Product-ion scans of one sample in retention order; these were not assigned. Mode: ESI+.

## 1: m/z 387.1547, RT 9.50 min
369.184|100 326.164|85 327.171|23 311.140|15 175.087|10 351.130|10 327.133|8 212.108|8 153.055|6 351.178|5 177.055|5 341.151|4 325.156|4 70.066|4

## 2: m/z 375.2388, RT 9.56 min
147.092|100 148.076|55 375.234|52 357.229|27 120.081|19 70.066|16 86.097|15 177.056|11 84.045|9 72.082|8 353.152|6 132.102|5 182.082|5 216.125|5

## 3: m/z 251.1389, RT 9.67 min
164.071|100 251.137|70 86.061|24 191.118|23 210.113|12 234.113|6 125.060|6 197.081|6 165.103|6 211.144|6 224.050|5 233.045|5 221.166|4 233.158|4

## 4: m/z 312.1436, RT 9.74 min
266.082|100 238.087|12 267.085|8 284.093|5 86.097|3 81.034|3 210.091|2 183.081|2 225.161|2 164.071|2 97.029|2 72.081|2 198.092|2 70.066|2

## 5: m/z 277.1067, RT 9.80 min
231.122|100 235.145|17 229.086|9 230.119|9 203.126|5 207.065|5 86.097|4 136.076|4 120.081|3 149.133|3 93.070|3 164.071|3 249.127|3 67.055|3

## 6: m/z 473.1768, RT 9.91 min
299.090|100 298.081|11 211.037|10 86.097|9 386.134|4 70.066|3 72.082|3 81.034|3 372.257|3 296.105|2 280.146|2

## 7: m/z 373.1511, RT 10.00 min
355.139|100 175.076|73 219.066|61 137.060|56 327.136|47 201.055|22 152.032|14 86.097|13 198.066|10 231.066|9 337.110|8 271.097|7 213.054|6 214.144|6

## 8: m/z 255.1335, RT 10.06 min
169.106|100 237.131|67 168.102|48 177.103|25 195.113|15 227.081|8 135.092|4 213.124|3 228.103|3 199.087|3 165.103|3 149.108|3 88.076|2 219.121|2

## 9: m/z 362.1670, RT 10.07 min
339.150|100 362.164|21 321.140|18 70.066|7 265.144|5 303.129|5 340.152|5 72.081|4 309.076|4 281.081|4 317.118|3 120.081|3 264.143|3 203.070|3

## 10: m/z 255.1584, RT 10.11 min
169.106|100 237.129|52 168.102|48 177.103|43 195.113|26 227.069|9 213.124|6 135.092|6 165.103|5 149.107|4 170.108|4 228.103|3 147.092|3 159.092|3

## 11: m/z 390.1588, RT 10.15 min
367.145|100 349.134|57 326.103|22 231.114|13 331.124|10 197.060|9 163.088|7 321.141|7 86.097|6 372.149|6 72.082|4 120.081|4 284.098|3 70.066|3

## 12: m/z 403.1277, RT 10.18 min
317.119|100 362.104|37 335.128|23 299.108|18 357.146|13 380.115|11 315.085|11 385.133|8 351.112|7 265.092|7 317.161|6 86.097|6 156.081|6 334.094|5

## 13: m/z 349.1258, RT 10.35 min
349.124|100 303.134|10 116.071|9 303.169|8 70.066|8 167.070|6 81.034|5 86.097|5 135.044|5 285.074|5 206.082|5 215.119|5 218.082|5 110.852|4

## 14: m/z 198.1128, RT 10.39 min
158.003|100 106.993|72 125.003|46 198.112|22 176.014|18 115.965|5 181.098|5 116.977|4 78.998|4 152.107|4 72.082|4 130.009|3 153.102|3 175.019|3

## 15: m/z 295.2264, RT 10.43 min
120.081|100 267.150|12 222.128|12 121.085|4 130.065|2 250.123|2 268.153|1 204.090|1 148.076|1 223.132|1

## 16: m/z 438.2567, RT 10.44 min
325.175|100 438.259|87 279.168|16 226.105|11 352.103|11 309.086|10 178.086|9 351.098|9 228.102|7 334.094|6 86.097|6 307.164|5 120.081|5 70.066|5

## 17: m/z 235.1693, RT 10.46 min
190.087|100 120.081|45 166.087|26 218.082|12 235.171|7 217.050|6 173.060|4 176.014|4 190.122|3 135.044|3 71.050|3 189.055|2 145.065|2 176.051|2

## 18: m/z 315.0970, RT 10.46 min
190.123|100 269.088|15 297.087|11 70.066|10 131.050|7 200.108|6 81.034|4 224.115|4 287.175|4 255.112|3 183.114|3 163.075|3 140.070|3 273.124|3

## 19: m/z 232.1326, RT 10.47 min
232.136|100 214.123|27 186.092|26 84.045|12 214.106|11 204.102|10 208.956|9 186.128|8 88.076|8 108.045|8 72.082|7 190.945|5 214.144|5 204.139|4

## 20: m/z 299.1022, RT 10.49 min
299.102|100 281.093|75 253.098|69 225.104|27 121.065|18 95.013|18 86.097|12 72.082|12 271.143|8 109.029|7 203.083|7 237.102|7 241.052|7 241.006|6

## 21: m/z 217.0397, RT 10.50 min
176.014|100 148.019|51 166.030|39 200.129|12 194.023|12 176.972|11 189.056|10 202.063|8 199.116|7 158.003|7 161.060|5 190.086|5 156.057|4 130.008|4

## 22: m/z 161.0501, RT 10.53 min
138.034|100 161.051|47 120.024|20 143.040|4 102.014|3 105.071|1

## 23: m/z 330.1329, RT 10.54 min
315.087|100 178.087|10 302.140|9 284.128|6 316.091|5 270.079|5 197.061|4 313.213|4 242.117|4 269.080|3 312.088|3 312.121|3 284.094|3 169.065|3

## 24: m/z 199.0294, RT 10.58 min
158.003|100 106.993|77 125.003|47 176.014|16 181.098|8 153.103|5 154.087|4 163.087|4 130.009|4 78.998|3 125.072|3 151.087|3 116.977|3 128.951|2

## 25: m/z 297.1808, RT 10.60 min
187.076|100 297.184|56 211.109|25 193.098|19 151.087|18 139.087|8 251.110|7 86.097|5 188.080|5 256.266|4 175.088|4 152.108|4 69.071|4 165.103|3

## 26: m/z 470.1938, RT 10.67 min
198.092|100 267.150|20 226.087|19 327.171|16 470.194|14 137.060|5 170.095|5 86.097|5 70.066|5 303.867|4 131.051|4 68.067|4

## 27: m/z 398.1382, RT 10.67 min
375.123|100 357.113|34 331.133|20 70.066|13 288.128|12 270.117|9 313.123|7 177.102|6 86.097|5 380.279|4 215.140|4 349.144|4 86.061|4 136.040|3

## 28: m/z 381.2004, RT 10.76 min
135.044|100 228.039|99 86.097|71 338.077|62 72.082|61 248.129|46 307.097|43 184.223|37 135.838|35 132.015|33

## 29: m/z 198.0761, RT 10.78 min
158.003|100 106.993|68 125.003|49 176.014|19 198.076|9 115.965|7 116.977|4 181.098|4 130.009|4 86.097|4 78.998|4 175.019|4 155.018|3 72.082|3

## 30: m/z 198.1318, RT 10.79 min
158.003|100 106.993|70 125.003|49 176.014|20 198.132|16 181.098|8 115.965|6 130.008|4 116.977|4 153.103|4 86.097|4 163.087|3 152.107|3 78.998|3

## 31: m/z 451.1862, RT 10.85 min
310.120|100 177.055|37 227.082|26 257.129|18 275.141|9 363.082|7 338.115|7 86.098|6 326.779|5

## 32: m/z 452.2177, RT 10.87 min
339.190|100 293.185|11 226.106|10 311.124|10 435.192|6 194.118|5 310.121|4 321.177|3 231.114|3 70.066|3 86.097|3 291.175|3 116.072|3 70.009|2

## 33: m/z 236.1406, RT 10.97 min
195.115|100 190.087|11 218.081|6 196.118|3 177.103|3 219.149|3 208.015|3 162.092|2 208.097|2 218.118|2 125.037|2 195.094|2 194.081|2 176.108|2

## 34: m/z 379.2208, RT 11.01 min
266.137|100 218.118|23 186.091|15 81.034|13 246.113|10 191.023|8 190.029|7 291.117|7 333.184|7 248.126|6 154.084|6 84.081|5

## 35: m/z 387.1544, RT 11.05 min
341.187|100 343.204|13 273.098|10 213.052|7 370.133|6 327.137|5 341.150|5 177.056|4 285.124|4 86.098|4 288.122|3 137.060|3 342.192|3 256.099|3

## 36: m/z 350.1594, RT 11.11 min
322.108|100 309.076|91 209.001|54 281.081|54 286.039|49 86.097|43 309.115|41 332.225|36 253.086|36 333.203|35 323.091|33 120.082|32 187.854|31 117.003|29

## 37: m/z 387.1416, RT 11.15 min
341.187|100 343.202|18 213.052|16 285.124|6 167.071|4 327.135|4 230.119|4 342.190|3 341.152|3 256.099|3 300.097|2 109.066|2 137.060|2 369.138|2

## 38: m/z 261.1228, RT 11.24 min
120.081|100 261.126|86 86.097|57 70.066|43 233.165|33 136.076|30 94.029|29 188.143|28 148.019|22 216.139|19 243.112|19 166.029|18 202.087|16 165.103|16

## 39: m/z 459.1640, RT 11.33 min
167.071|100 217.085|18 195.065|18 367.117|17 298.165|17 339.121|15 86.097|14 107.049|13 181.049|11 307.097|10 265.076|10 297.161|10 399.144|9 214.758|7

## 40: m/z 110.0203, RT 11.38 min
87.005|100 78.000|91 88.005|12 82.066|9 79.019|4 56.966|3 68.994|3 79.000|3 88.023|2 60.045|2 96.010|2 68.050|2 72.938|2 97.010|1

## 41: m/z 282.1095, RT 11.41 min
196.117|100 195.113|56 178.106|29 177.103|18 282.109|10 135.092|6 136.096|4 150.111|4 149.108|4 151.088|3 123.092|2 199.065|2 152.091|2 149.071|2

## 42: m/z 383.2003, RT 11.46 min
365.121|100 347.111|36 304.093|33 365.190|11 355.209|10 348.291|9 208.171|9 383.200|9 257.097|8 351.087|7 319.117|6 365.315|6 337.124|5 366.128|5

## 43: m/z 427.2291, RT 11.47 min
369.197|100 185.012|50 269.070|46 199.027|39 189.006|34 203.022|33 158.996|24 247.048|21 241.074|21 387.207|21 174.990|19 351.147|18 170.995|17 287.080|16

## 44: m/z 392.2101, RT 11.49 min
351.186|100 369.196|63 96.045|39 333.174|29 392.210|20 241.113|10 351.146|7 352.190|5 86.097|5 374.196|5 259.122|5 348.302|4 123.118|3 99.081|3

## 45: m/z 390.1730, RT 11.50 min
349.147|100 367.158|22 273.167|8 369.196|7 331.137|4 350.152|3 83.086|3 272.163|2 81.071|2 136.915|2

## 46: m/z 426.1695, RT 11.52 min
267.068|100 285.079|33 349.147|30 367.158|19 329.148|17 245.048|15 257.083|9 308.096|6 280.077|5 362.154|5 229.052|5 262.066|5 265.053|4 239.072|4

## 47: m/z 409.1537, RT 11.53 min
409.155|100 349.199|34 369.196|22 391.209|21 366.137|20 368.161|10 337.196|6 273.127|6 353.192|6 163.075|6 373.195|5 387.208|5 328.121|5 173.898|3

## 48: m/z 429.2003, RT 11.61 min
385.093|100 193.050|43 359.076|28 341.068|25 237.076|10 165.091|7 149.024|7 386.099|6 81.071|5 403.100|4 256.940|4 249.898|4 297.037|3 225.056|3

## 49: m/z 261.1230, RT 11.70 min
120.081|100 86.097|57 70.066|39 136.076|38 233.166|31 188.144|25 94.029|21 148.019|21 166.029|19 216.140|18 233.130|15 202.087|13 244.098|13 160.987|11

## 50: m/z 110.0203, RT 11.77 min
78.000|100 87.005|81 88.005|6 82.066|3 68.994|2 79.000|2 96.010|2 72.938|1 79.019|1 90.009|1 56.966|1

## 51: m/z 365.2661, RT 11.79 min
365.267|100 138.055|3 81.034|3 206.119|3 135.044|2 234.113|2 224.111|2 107.086|2

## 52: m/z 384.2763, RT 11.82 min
285.161|100 353.259|26 384.276|17 255.150|12 366.300|7 109.065|5 325.151|4 97.065|3 272.154|3 299.177|3 223.190|3 366.136|3 220.934|3 88.076|3

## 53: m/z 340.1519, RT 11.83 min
276.196|100 294.112|66 294.208|64 197.060|55 98.985|48 322.273|48 109.029|47 95.086|43 322.109|41 198.092|39 81.034|38 69.071|38 215.071|37 241.134|32

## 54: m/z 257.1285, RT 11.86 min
257.129|100 175.039|12 239.029|11 229.063|10 81.034|9 229.086|8 211.076|8 147.117|7 175.149|7 221.129|7 164.107|7 151.087|6 242.106|6 197.062|6

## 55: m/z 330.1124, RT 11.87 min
266.070|100 284.081|58 152.002|22 248.060|21 240.092|13 133.992|12 222.081|11 170.013|8 86.097|6 289.087|5 284.132|5 81.070|5 120.081|4 284.165|4

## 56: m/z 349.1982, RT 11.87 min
349.199|100 252.121|30 138.053|9 304.137|7 156.001|6 254.994|6 215.179|6

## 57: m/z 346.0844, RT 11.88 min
190.991|100 167.975|27 300.161|14 226.989|9 187.095|8 208.979|7 186.092|7 185.986|6 209.000|6 328.158|6 86.097|6 231.981|5 152.108|5 251.049|4

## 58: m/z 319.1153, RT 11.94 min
273.169|100 319.114|19 217.106|11 177.092|11 273.101|11 272.165|7 191.071|6 216.102|6 145.101|5 123.117|4 95.050|4 60.045|4 215.107|4 95.086|4

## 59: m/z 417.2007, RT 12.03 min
256.170|100 151.076|36 150.068|10 191.107|9 319.225|8 208.170|8 203.034|6 120.967|6 181.050|6 342.244|6 257.173|5 221.755|5 137.061|5 152.080|4

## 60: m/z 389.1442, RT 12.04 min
389.145|100 256.170|56 230.118|12 353.248|11 335.238|9 263.148|5 105.104|4 211.076|4 137.875|4 173.058|4 190.084|3 73.915|3 223.164|3 192.137|3

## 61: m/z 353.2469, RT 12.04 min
307.153|100 155.086|29 335.236|6 271.169|6 306.152|5 317.227|4 253.159|4 308.157|4 279.156|3 213.109|3 285.185|3 235.149|3 95.086|3 81.070|3

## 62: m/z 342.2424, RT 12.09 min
297.158|100 241.123|32 313.087|20 299.174|9 133.065|8 57.071|7 71.087|5 315.102|4 241.098|4 244.951|3 95.086|3 85.102|3 324.290|3 297.103|3

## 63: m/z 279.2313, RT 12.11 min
81.071|100 95.086|97 109.102|53 67.055|52 233.129|38 122.060|36 137.133|29 251.139|27 121.102|27 123.118|26 113.097|25 71.086|23 135.117|23 261.221|21

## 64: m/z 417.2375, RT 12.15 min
258.149|100 256.170|56 151.076|28 272.165|18 150.067|8 191.107|8 319.225|6 120.967|6 286.144|6 258.118|6 152.081|6 192.110|4 81.070|4 221.972|3

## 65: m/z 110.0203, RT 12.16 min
78.000|100 87.005|74 88.005|8 82.066|3 68.994|3 79.000|3 72.938|2 96.010|2 97.010|1

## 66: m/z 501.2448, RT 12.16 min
501.245|100 342.189|18 341.186|8 203.053|7 154.072|7 347.953|7 123.116|6 87.082|5

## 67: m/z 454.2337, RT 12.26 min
311.176|100 282.280|18 313.275|13 71.086|7 369.200|6 128.932|4 165.874|4 141.969|3

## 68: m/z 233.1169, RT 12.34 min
119.050|100 187.112|55 173.097|35 81.034|34 131.050|33 69.071|29 169.102|29 215.109|29 133.065|26 135.044|21 159.117|21 145.101|18 171.081|16 155.086|16

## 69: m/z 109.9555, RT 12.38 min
88.005|100 79.000|35 97.010|11 77.999|9 79.019|9 87.005|8 56.966|7 89.003|7 60.045|6 91.007|3 100.012|2 79.997|2 55.055|2 98.962|1

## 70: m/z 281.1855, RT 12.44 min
281.185|100 195.113|39 156.139|30 109.029|21 161.060|21 187.087|21 167.118|20 237.197|17 177.103|11 95.086|8 207.007|8 263.139|8 185.096|8 70.066|8

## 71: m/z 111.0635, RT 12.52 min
88.005|100 79.000|32 89.003|12 97.010|10 78.000|8 79.019|6 56.966|5 87.005|5 60.045|4 79.997|4 100.012|3 91.007|2 111.064|2 70.014|2

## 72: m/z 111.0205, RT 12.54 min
88.005|100 79.000|38 97.010|10 89.003|8 77.999|7 79.019|6 87.005|5 56.966|5 60.045|3 79.997|3 93.003|2 55.055|2 69.995|2 70.013|2

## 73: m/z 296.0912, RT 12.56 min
200.107|100 252.102|88 197.108|75 296.093|11 224.108|7 253.106|5 278.143|5 253.074|5 171.081|4 183.093|3 278.090|3 184.096|3 228.102|3 143.086|2

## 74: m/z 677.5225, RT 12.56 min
536.504|100 184.073|25 397.274|16 435.285|14 590.469|11 140.048|10 518.499|6 86.097|6 321.245|5 264.266|5

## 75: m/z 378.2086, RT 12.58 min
337.183|100 335.170|41 355.193|31 219.150|18 247.144|15 233.165|10 214.024|7 350.185|6 155.012|6 338.185|5 165.944|5 69.071|5 144.815|5 159.118|4

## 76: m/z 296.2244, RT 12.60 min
252.102|100 197.108|80 296.224|50 200.107|34 253.105|10 224.107|8 184.099|5 198.111|4 253.074|3 278.089|3 137.060|3 215.071|2 223.100|2 201.111|2

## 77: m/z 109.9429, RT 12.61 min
88.005|100 79.000|34 97.010|10 79.019|7 77.999|6 87.005|6 89.002|5 56.966|3 91.006|3 100.012|3 60.045|2 83.050|2 83.061|2 93.003|2

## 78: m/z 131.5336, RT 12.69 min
86.097|100 88.005|60 79.000|20 115.965|9 97.010|6 89.003|6 85.048|5 111.021|5 79.019|4 69.071|3 100.014|3 91.055|2 84.045|2 90.056|2

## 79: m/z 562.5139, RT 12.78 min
95.086|100 81.071|62 123.118|41 483.191|40 83.086|39 424.791|36 265.053|35 69.071|35 458.168|34 304.345|34 109.102|33 67.055|31 450.361|31 57.070|30

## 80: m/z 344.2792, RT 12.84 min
344.279|100 298.275|46 73.029|34 272.259|7 302.977|6 57.071|5 226.253|5 246.952|4 101.060|4 137.060|4 283.728|3 270.278|3 299.278|3 69.070|3

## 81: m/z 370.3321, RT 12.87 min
370.329|100 130.087|97 114.092|60 352.322|28 112.076|24 334.311|12 161.133|8 147.117|8 324.180|8 95.086|8 177.090|7 81.071|7 109.101|7 135.117|7

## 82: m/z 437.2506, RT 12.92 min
437.253|100 419.116|16 377.227|11 221.772|6 69.071|5 183.854|5 211.229|5 319.037|5 218.063|5 184.074|5 358.932|5 99.101|5 217.141|5

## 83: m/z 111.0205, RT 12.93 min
88.005|100 79.000|38 97.010|9 89.002|7 78.000|5 79.997|3 91.007|3 56.966|2 87.005|2 60.045|2 100.012|2 69.995|2 98.962|2 93.002|1

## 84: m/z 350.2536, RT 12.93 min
171.121|100 133.105|26 143.089|22 332.295|15 115.095|8 135.084|7 56.050|7 320.295|5 156.121|4 263.133|4 281.143|3 57.071|3 95.086|3 81.071|3

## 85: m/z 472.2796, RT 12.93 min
242.155|100 256.169|19 270.149|14 95.086|4 300.266|4

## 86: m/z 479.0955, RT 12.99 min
479.097|100 306.280|41 402.058|17 307.284|10 293.047|2 86.097|2 217.015|2 337.275|1 370.085|1 438.345|1 221.864|1 379.167|1 155.011|1 338.280|1

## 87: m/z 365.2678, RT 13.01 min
324.158|100 365.268|40 277.218|13 325.160|8 138.055|6 95.086|4 81.071|4 347.261|4 329.293|4 71.086|3 57.071|3 168.066|3 67.055|3 222.150|3

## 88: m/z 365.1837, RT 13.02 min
324.158|100 277.217|12 325.160|5 347.257|4 69.070|4 57.071|3 138.055|3 249.220|3 81.071|3 107.086|3 109.102|2 95.086|2 93.070|2 365.184|2

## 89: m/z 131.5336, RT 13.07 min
86.097|100 88.005|76 79.000|28 115.965|12 89.003|11 97.010|8 85.049|6 111.021|6 79.019|4 69.071|3 79.998|3 116.973|3 91.055|2 91.009|2

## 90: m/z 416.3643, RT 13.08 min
416.367|100 151.076|95 191.107|38 150.068|31 152.084|14 164.084|7 373.311|3 205.123|3 177.092|3 138.068|2 76.040|2 163.076|2 206.129|1 192.113|1

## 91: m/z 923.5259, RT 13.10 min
551.207|100 645.233|71 595.199|35 627.229|22 601.241|19 569.220|18 86.097|6 525.224|6 646.225|6 734.514|5 721.831|5 586.222|5 290.042|4 613.204|4

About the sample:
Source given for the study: cereal vinegar sediment (food)
Mass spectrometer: Q Exactive HF-X
Study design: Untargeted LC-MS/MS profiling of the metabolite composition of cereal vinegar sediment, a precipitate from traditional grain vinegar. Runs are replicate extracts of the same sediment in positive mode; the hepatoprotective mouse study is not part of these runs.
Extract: 80% methanol
Method: positive mode, HSS T3, Q Exactive HF-X
Material: cereal vinegar sediment
Dataset: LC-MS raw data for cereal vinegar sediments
